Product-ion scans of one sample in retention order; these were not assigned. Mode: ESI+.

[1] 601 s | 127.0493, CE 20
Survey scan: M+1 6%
-----
81.0447 ; intensité 100
-----

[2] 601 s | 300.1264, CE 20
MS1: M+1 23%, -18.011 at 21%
-----
74.0600 ; intensité 24
102.0550 ; intensité 18
120.0652 ; intensité 100
121.0684 ; intensité 5
-----

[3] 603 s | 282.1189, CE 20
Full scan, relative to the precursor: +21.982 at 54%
-----
120.0651 ; intensité 100
262.1266 ; intensité 65
-----

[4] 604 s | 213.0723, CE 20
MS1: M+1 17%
-----
197.0934 ; intensité 100
213.0731 ; intensité 82
-----

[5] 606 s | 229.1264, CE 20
-----
70.0652 ; intensité 100
-----

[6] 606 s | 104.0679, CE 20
-----
104.1077 ; intensité 100
-----

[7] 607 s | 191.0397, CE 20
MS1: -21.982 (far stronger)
-----
109.0651 ; intensité 100
-----

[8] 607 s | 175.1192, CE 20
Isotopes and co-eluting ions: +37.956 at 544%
-----
118.0862 ; intensité 100
-----

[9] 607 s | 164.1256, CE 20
-----
103.0385 ; intensité 52
120.0792 ; intensité 48
162.1116 ; intensité 100
164.1273 ; intensité 45
-----

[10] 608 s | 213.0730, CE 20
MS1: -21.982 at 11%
-----
197.0943 ; intensité 100
-----

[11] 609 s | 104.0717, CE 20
-----
104.1075 ; intensité 100
-----

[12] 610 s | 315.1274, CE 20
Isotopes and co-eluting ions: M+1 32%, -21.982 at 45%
-----
127.0497 ; intensité 26
151.0479 ; intensité 31
168.0761 ; intensité 22
169.0567 ; intensité 100
-----

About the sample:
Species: Homo sapiens
Mass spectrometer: Bruker Impact II QqTOF
Preparation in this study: Serum extracted with methanol and methyl tert-butyl ether, polar phase reconstituted in acetonitrile/water; HILIC (SeQuant ZIC-pHILIC) LC-MS/MS on Bruker Impact II QqTOF, data-dependent acquisition, positive mode.
Clinical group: compensated NAFLD-related cirrhosis
Material: serum
Method: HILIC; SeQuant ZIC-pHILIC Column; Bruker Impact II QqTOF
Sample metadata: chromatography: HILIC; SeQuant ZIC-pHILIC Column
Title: Cirrhosis-related metabolomics study
